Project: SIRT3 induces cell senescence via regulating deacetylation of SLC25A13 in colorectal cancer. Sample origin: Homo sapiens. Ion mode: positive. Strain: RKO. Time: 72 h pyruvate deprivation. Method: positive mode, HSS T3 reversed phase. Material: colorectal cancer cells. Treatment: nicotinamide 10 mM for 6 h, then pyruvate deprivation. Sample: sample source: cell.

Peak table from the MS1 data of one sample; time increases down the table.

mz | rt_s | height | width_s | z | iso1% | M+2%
400.304 | 747 | 1.1e6 | 4 | - | - | -
124.082 | 747 | 3.7e5 | 10 | - | - | -
352.229 | 747 | 3.6e5 | 4 | - | - | -
492.306 | 747 | 3.4e5 | 7 | - | - | -
383.202 | 748 | 3.9e6 | 4 | - | - | -
372.345 | 748 | 2.6e6 | 4 | - | - | -
405.259 | 748 | 1.6e6 | 4 | - | - | -
286.236 | 748 | 8.4e5 | 3 | - | - | -
128.107 | 748 | 6.7e5 | 66 | - | - | -
276.267 | 748 | 6.4e5 | 47 | - | - | -
354.335 | 748 | 5.6e5 | 5 | - | - | -
105.042 | 749 | 3.7e6 | 16 | - | - | -
272.257 | 750 | 3.3e6 | 3 | - | - | -
121.028 | 750 | 2.0e6 | 4 | - | - | -
96.841 | 750 | 1.1e6 | 3 | - | - | -
508.374 | 750 | 3.9e5 | 7 | - | - | -
384.345 | 750 | 2.6e6 | 8 | 1 | 27 | -
294.150 | 750 | 2.5e6 | 3 | - | - | -
804.548 | 750 | 1.4e6 | 5 | 1 | 52 | -
802.531 | 750 | 1.3e6 | 5 | 1 | 50 | -
301.139 | 750 | 7.3e5 | 3 | - | - | -
308.293 | 750 | 6.2e5 | 8 | - | - | -
392.311 | 750 | 5.3e5 | 7 | - | - | -
806.563 | 751 | 5.1e6 | 6 | 1 | 55 | -
530.319 | 751 | 5.0e6 | 5 | 1 | 27 | -
752.515 | 751 | 3.8e6 | 5 | 1 | 38 | -
728.516 | 751 | 3.5e6 | 5 | 1 | 41 | -
283.262 | 751 | 2.9e6 | 8 | 1 | 17 | -
766.568 | 751 | 2.8e6 | 6 | 1 | 48 | -
798.535 | 751 | 2.1e6 | 6 | 1 | 58 | 23
86.951 | 751 | 1.7e6 | 5 | - | - | -
714.537 | 751 | 1.7e6 | 4 | 1 | 35 | -
832.580 | 751 | 1.6e6 | 5 | 1 | 41 | -
794.562 | 751 | 1.6e6 | 6 | 1 | 65 | 21
830.563 | 751 | 1.6e6 | 4 | 1 | 38 | -
742.531 | 751 | 1.5e6 | 5 | - | - | -
224.127 | 751 | 1.2e6 | 8 | - | - | -
340.283 | 751 | 1.1e6 | 6 | 1 | 34 | -
814.567 | 751 | 1.1e6 | 5 | 1 | 47 | -
383.329 | 751 | 1.0e6 | 17 | 1 | 31 | -
86.949 | 751 | 9.7e5 | 4 | - | - | -
828.546 | 751 | 8.8e5 | 6 | 1 | 53 | -
265.251 | 751 | 8.7e5 | 7 | - | - | -
375.273 | 751 | 8.7e5 | 5 | - | - | -
764.553 | 751 | 8.1e5 | 6 | 1 | 47 | -
406.327 | 751 | 7.5e5 | 6 | - | - | -
87.062 | 751 | 7.2e5 | 4 | - | - | -
83.836 | 751 | 7.0e5 | 4 | - | - | -
89.841 | 751 | 6.1e5 | 4 | - | - | -
724.484 | 751 | 6.0e5 | 4 | 1 | 38 | -
796.519 | 751 | 6.0e5 | 6 | 1 | 56 | -
592.334 | 751 | 5.4e5 | 3 | - | - | -
858.592 | 751 | 5.4e5 | 5 | - | - | -
778.531 | 751 | 5.3e5 | 6 | - | - | -
840.582 | 751 | 4.8e5 | 7 | - | - | -
748.485 | 751 | 3.7e5 | 4 | - | - | -
89.840 | 751 | 3.6e5 | 5 | - | - | -
753.585 | 751 | 3.6e5 | 4 | - | - | -
726.500 | 752 | 2.7e6 | 6 | 1 | 38 | -
738.536 | 752 | 1.9e6 | 6 | 1 | 60 | -
790.567 | 752 | 1.7e6 | 6 | 1 | 45 | -
816.582 | 752 | 1.6e6 | 6 | 1 | 53 | -
370.275 | 752 | 1.1e6 | 45 | - | - | -
770.503 | 752 | 1.1e6 | 6 | 1 | 39 | -
824.551 | 752 | 1.0e6 | 6 | 1 | 40 | -
542.319 | 752 | 9.7e5 | 5 | - | - | -
712.521 | 752 | 8.1e5 | 5 | - | - | -
404.314 | 752 | 6.7e5 | 4 | - | - | -
856.577 | 752 | 6.1e5 | 6 | 1 | 41 | -
698.469 | 752 | 5.6e5 | 5 | - | - | -
725.554 | 752 | 5.4e5 | 7 | - | - | -
534.293 | 752 | 4.6e5 | 4 | - | - | -
86.727 | 752 | 4.5e5 | 4 | - | - | -
842.596 | 752 | 4.2e5 | 4 | - | - | -
87.061 | 752 | 4.1e5 | 5 | - | - | -
83.835 | 752 | 4.0e5 | 5 | - | - | -
701.489 | 752 | 3.7e5 | 4 | - | - | -
467.330 | 753 | 5.3e5 | 33 | - | - | -
367.334 | 753 | 5.0e5 | 7 | - | - | -
663.450 | 753 | 3.6e5 | 9 | - | - | -
416.153 | 753 | 3.5e5 | 9 | - | - | -
150.127 | 754 | 5.7e6 | 8 | - | - | -
324.288 | 754 | 6.3e5 | 8 | - | - | -
134.096 | 755 | 8.3e5 | 8 | - | - | -
176.143 | 755 | 3.9e5 | 53 | - | - | -
102.128 | 756 | 2.0e6 | 32 | - | - | -
466.327 | 756 | 1.9e6 | 37 | - | - | -
214.215 | 756 | 1.7e6 | 3 | - | - | -
164.143 | 756 | 1.5e6 | 67 | 1 | 16 | -
130.159 | 756 | 1.3e6 | 62 | - | - | -
302.195 | 756 | 1.1e6 | 4 | - | - | -
296.257 | 756 | 9.0e5 | 3 | - | - | -
147.097 | 756 | 6.3e5 | 15 | - | - | -
178.158 | 756 | 5.7e5 | 39 | - | - | -
88.112 | 756 | 5.3e5 | 39 | - | - | -
151.122 | 756 | 4.5e5 | 52 | - | - | -
99.012 | 757 | 3.7e5 | 10 | - | - | -
124.082 | 757 | 3.6e5 | 7 | - | - | -
311.304 | 758 | 1.7e6 | 6 | 1 | 26 | -
370.330 | 758 | 7.3e5 | 5 | - | - | -
